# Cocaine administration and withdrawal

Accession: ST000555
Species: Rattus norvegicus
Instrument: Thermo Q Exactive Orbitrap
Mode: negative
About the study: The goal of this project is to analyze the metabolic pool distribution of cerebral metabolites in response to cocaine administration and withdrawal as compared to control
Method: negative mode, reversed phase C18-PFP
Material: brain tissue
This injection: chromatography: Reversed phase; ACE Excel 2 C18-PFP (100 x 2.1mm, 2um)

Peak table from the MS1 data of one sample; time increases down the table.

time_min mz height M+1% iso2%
2.18 671.2 5.9e3 - -
2.18 868.0 5.8e3 - -
2.19 222.1 3.8e4 - -
2.19 779.2 8.0e3 - -
2.19 502.4 6.8e3 - -
2.19 520.2 6.7e3 - -
2.19 660.3 6.5e3 - -
2.19 894.0 6.2e3 - -
2.19 782.2 6.1e3 44 -
2.19 527.1 5.9e3 - -
2.20 260.1 2.5e4 28 -
2.20 420.2 1.5e4 38 -
2.20 580.1 9.3e3 - -
2.20 265.2 8.2e3 - -
2.20 288.1 1.4e4 - -
2.21 297.1 2.5e4 22 -
2.21 218.0 6.2e3 - -
2.22 712.9 3.1e4 - -
2.22 907.5 9.2e3 - -
2.23 772.2 8.1e3 61 -
2.23 227.2 6.8e3 - -
2.23 584.1 5.7e3 - -
2.24 416.2 3.2e4 45 -
2.24 458.1 2.2e4 25 -
2.24 461.2 1.7e4 47 -
2.24 719.2 1.1e4 - -
2.24 730.0 7.1e3 - -
2.24 480.2 6.5e3 - -
2.24 771.1 5.7e3 - -
2.24 373.1 3.8e4 21 4
2.24 358.1 3.2e4 17 -
2.24 122.1 1.8e4 - -
2.24 717.1 1.3e4 54 -
2.24 731.9 1.0e4 - -
2.24 460.2 8.5e3 - -
2.24 380.2 7.0e3 - -
2.24 606.1 6.1e3 - -
2.25 608.0 3.2e4 31 -
2.25 367.1 1.9e4 - -
2.26 455.1 1.7e4 20 -
2.26 271.1 1.1e4 - -
2.26 326.2 7.6e3 - -
2.26 576.1 7.0e3 - -
2.26 521.2 6.9e3 51 -
2.26 641.1 6.7e3 - -
2.26 550.2 5.7e3 - -
2.27 282.2 2.3e4 28 -
2.27 411.2 9.3e3 - -
2.27 352.2 7.6e3 - -
2.28 784.2 3.4e4 36 -
2.28 450.3 1.8e4 32 15
2.28 516.2 1.2e4 23 -
2.28 192.1 8.5e3 - -
2.28 580.1 8.4e3 - -
2.28 311.2 6.9e3 - -
2.29 397.2 2.4e4 29 17
2.29 384.2 1.0e4 - -
2.29 188.1 6.9e3 - -
2.29 396.2 6.9e3 - -
2.29 332.2 5.7e3 - -
2.29 862.2 5.7e3 61 -
2.30 639.3 6.1e3 - -
2.30 818.0 5.8e3 73 -
2.31 932.1 1.1e4 - -
2.31 417.3 8.2e3 - -
2.31 299.1 6.9e3 - -
2.31 506.3 1.0e4 24 -
2.31 830.9 8.2e3 53 -
2.31 328.2 7.6e3 - -
2.31 287.2 7.1e3 - -
2.32 258.1 3.0e4 16 -
2.32 358.0 1.9e4 - -
2.32 233.1 1.5e4 23 25
2.32 716.9 1.3e4 - -
2.32 616.9 1.2e4 40 -
2.32 253.2 1.1e4 - -
2.32 244.1 1.0e4 - -
2.32 376.1 7.9e3 - -
2.33 608.2 1.2e4 - -
2.33 265.2 1.0e4 - -
2.34 418.2 1.1e4 - -
2.35 477.2 3.7e4 37 -
2.35 388.1 9.0e3 - -
2.35 149.0 8.0e3 - -
2.35 221.2 6.0e3 - -
2.35 395.2 9.5e3 - -
2.35 666.1 7.6e3 - -
2.35 422.2 7.3e3 - -
2.35 792.3 5.7e3 78 -
2.36 248.1 2.8e4 - -
2.36 204.0 1.1e4 - -
2.36 282.2 8.3e3 - -
2.36 963.3 6.2e3 - -
2.36 972.0 6.0e3 - -
2.37 326.1 2.2e4 31 -
2.37 272.1 1.5e4 - -
2.37 310.2 7.6e3 - -
2.37 330.2 5.9e3 36 -
2.38 668.2 1.2e4 - -
2.38 383.2 1.1e4 30 -
2.38 325.1 8.6e3 - -
2.38 267.1 7.9e3 - -
2.38 178.1 6.3e3 - -
2.39 444.2 2.5e4 - -
2.39 354.1 1.7e4 - -
2.39 445.2 1.3e4 - -
2.39 794.1 1.1e4 - -
2.39 648.2 1.0e4 38 25
2.39 466.2 5.8e3 48 -
2.40 852.2 1.9e4 49 -
2.40 458.1 1.5e4 33 -
2.40 874.3 5.8e3 - -
2.41 370.2 9.9e3 - -
2.41 368.2 6.1e3 - -
2.41 463.2 5.7e3 - -
2.42 322.1 2.6e4 18 -
2.42 373.1 2.2e4 - -
2.42 314.2 6.9e3 - -
2.42 312.1 6.3e3 - -
2.43 288.2 1.5e4 - -
2.43 224.1 1.2e4 - -
2.43 207.1 1.0e4 - -
2.43 165.0 9.3e3 - -
2.43 192.1 7.8e3 - -
2.43 504.0 7.2e3 - -
2.43 471.2 6.7e3 - -
2.43 315.1 6.4e3 - -
2.44 261.1 1.1e4 - -
2.44 580.2 9.1e3 46 -
2.44 253.2 8.8e3 - -
2.44 507.1 7.1e3 - -
2.45 275.1 2.5e4 - -
2.45 506.2 1.2e4 40 -
2.45 920.4 6.0e3 - -
2.46 227.2 1.2e4 23 29
2.46 691.2 1.1e4 - -
2.46 468.1 6.9e3 49 -
2.46 127.1 6.0e3 - -
2.46 273.1 2.2e4 24 -
2.46 576.2 1.5e4 24 23
2.46 457.2 9.2e3 - -
2.47 446.1 2.9e4 24 -
2.47 417.3 8.4e3 41 24
2.48 297.1 8.4e3 - -
2.49 410.1 6.7e3 - -
2.50 690.1 2.3e4 - -
2.50 329.2 6.2e3 - -
2.50 351.1 2.3e4 29 -
2.50 363.1 1.9e4 19 -
2.50 402.1 1.2e4 23 29
2.50 912.4 1.1e4 - -
2.50 450.2 8.6e3 33 -
2.51 245.1 1.2e4 - -
2.51 884.3 8.8e3 36 -
2.51 387.1 6.6e3 - -
2.51 502.3 5.9e3 - -
2.52 126.2 1.6e4 - -
2.52 954.8 1.2e4 - -
2.52 284.2 6.4e3 - -
2.53 954.1 1.4e4 - -
2.54 214.1 1.5e4 - -
2.54 543.2 1.8e4 28 14
2.54 144.0 1.3e4 - -
2.55 427.3 8.9e3 35 -
2.55 226.2 8.6e3 - -
2.55 578.2 5.7e3 - -
2.57 389.2 2.8e4 - -
2.57 576.2 1.3e4 36 -
2.57 115.1 1.1e4 - -
2.57 215.1 1.5e4 - -
2.57 265.2 1.2e4 - -
2.57 385.2 1.1e4 - -
2.57 259.1 7.5e3 - -
2.57 173.1 6.7e3 - -
2.57 441.2 6.6e3 - -
2.58 486.2 2.3e4 32 -
2.58 373.1 1.3e4 - -
2.58 478.2 7.7e3 38 -
2.58 302.1 6.5e3 - -
2.58 512.0 5.9e3 - -
2.59 436.1 1.4e4 - -
2.59 657.4 1.0e4 45 26
2.59 828.9 8.1e3 64 -
2.60 334.1 5.9e3 - -
2.61 271.2 2.4e4 20 -
2.61 353.2 9.6e3 - -
2.62 288.2 1.3e4 21 -
2.63 795.8 1.9e4 34 -
2.63 803.2 1.3e4 - -
2.63 813.9 6.4e3 - -
2.63 677.1 6.2e3 - -
2.64 801.1 3.1e4 42 -
2.64 411.1 2.7e4 20 -
2.64 803.9 1.2e4 43 -
2.64 811.6 7.4e3 69 -
2.64 424.1 2.1e4 33 -
2.64 812.0 7.1e3 73 -
2.65 576.2 9.9e3 34 -
2.65 501.3 6.6e3 - -
2.65 453.4 6.3e3 - -
